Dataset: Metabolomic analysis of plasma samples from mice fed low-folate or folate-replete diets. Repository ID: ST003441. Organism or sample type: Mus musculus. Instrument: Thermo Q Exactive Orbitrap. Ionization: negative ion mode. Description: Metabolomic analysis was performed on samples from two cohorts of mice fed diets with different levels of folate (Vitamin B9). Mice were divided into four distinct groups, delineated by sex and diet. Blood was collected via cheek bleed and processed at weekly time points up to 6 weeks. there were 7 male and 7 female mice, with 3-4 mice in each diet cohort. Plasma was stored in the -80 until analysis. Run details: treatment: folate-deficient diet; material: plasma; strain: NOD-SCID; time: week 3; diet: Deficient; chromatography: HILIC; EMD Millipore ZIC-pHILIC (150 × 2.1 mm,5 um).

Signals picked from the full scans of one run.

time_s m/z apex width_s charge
19 125.900 5.1e4 15 -
25 125.900 4.7e4 5 -
30 89.025 4.4e5 10 -
36 143.108 3.7e5 28 -
39 89.025 4.2e5 34 -
53 143.108 3.6e5 6 -
64 125.900 5.8e4 36 -
72 196.867 8.3e4 84 -
78 467.142 4.1e4 80 1
79 139.007 4.2e5 17 -
81 89.025 4.1e5 17 -
83 194.869 8.7e4 81 -
84 114.936 2.1e5 12 -
84 214.833 6.5e4 86 -
84 205.833 3.9e4 66 -
84 397.866 3.9e4 77 -
87 212.835 6.2e4 86 -
88 169.834 5.8e4 29 -
88 167.837 5.4e4 17 -
89 365.017 3.4e5 9 2
89 368.012 2.7e5 8 2
89 369.010 8.7e4 6 -
89 907.538 7.4e4 6 -
90 298.083 2.6e5 9 -
90 280.242 1.7e5 5 -
90 474.258 8.8e4 5 -
90 315.073 6.8e4 8 -
90 473.250 6.6e4 6 -
90 314.074 6.5e4 6 -
90 299.100 5.3e4 4 -
90 479.321 5.2e4 7 -
90 331.055 5.1e4 5 -
90 333.052 4.7e4 5 -
90 298.102 4.6e4 6 -
90 925.526 4.4e4 6 -
91 669.076 3.7e5 10 1
91 462.258 2.4e5 7 2
91 461.250 2.2e5 7 2
91 266.226 2.2e5 15 2
91 667.079 1.9e5 8 -
91 881.525 1.5e5 14 -
91 280.743 1.4e5 7 -
91 298.092 5.6e4 7 -
91 81.046 4.1e4 86 -
93 98.398 4.3e5 20 -
93 859.539 3.9e5 16 -
93 279.735 3.2e5 14 -
93 456.275 3.2e5 9 -
93 745.509 3.2e5 9 -
93 98.510 2.3e5 12 -
93 473.284 2.2e5 8 -
93 604.464 2.0e5 14 1
93 771.524 1.9e5 15 1
93 833.524 1.9e5 14 1
93 627.503 1.7e5 12 1
93 125.900 1.6e5 6 -
93 673.072 1.6e5 10 -
93 529.217 1.5e5 12 -
93 901.370 1.4e5 8 1
93 98.396 1.4e5 10 -
93 91.065 1.3e5 5 -
93 531.214 1.2e5 8 -
93 507.370 1.1e5 9 -
93 616.467 1.1e5 10 -
93 72.703 1.1e5 5 -
93 341.005 1.1e5 6 -
93 96.735 9.8e4 6 -
93 288.741 8.9e4 6 -
93 797.539 8.9e4 7 -
93 871.544 8.7e4 7 -
93 96.399 7.9e4 7 -
93 112.985 6.9e4 5 -
93 290.077 4.4e4 7 -
94 434.310 5.0e5 8 -
94 277.720 3.1e5 9 -
94 533.458 2.9e5 9 -
94 529.427 2.8e5 12 -
94 618.481 2.5e5 10 -
94 286.223 2.5e5 13 -
94 590.448 2.5e5 16 1
94 889.575 1.7e5 8 -
94 668.285 1.7e5 6 -
94 296.260 1.7e5 8 -
94 506.272 1.5e5 7 -
94 505.427 1.3e5 9 -
94 769.509 1.3e5 8 -
94 929.365 1.1e5 5 1
94 300.255 1.0e5 5 -
94 127.898 9.8e4 7 -
94 162.983 9.1e4 8 -
94 406.279 8.6e4 6 -
94 501.766 7.2e4 5 -
94 810.534 6.8e4 6 -
94 588.469 6.7e4 7 -
95 328.287 5.0e5 7 1
95 861.557 3.5e5 21 1
95 577.486 3.0e5 14 1
95 561.492 2.9e5 9 1
95 365.344 2.1e5 10 -
95 909.556 2.0e5 15 1
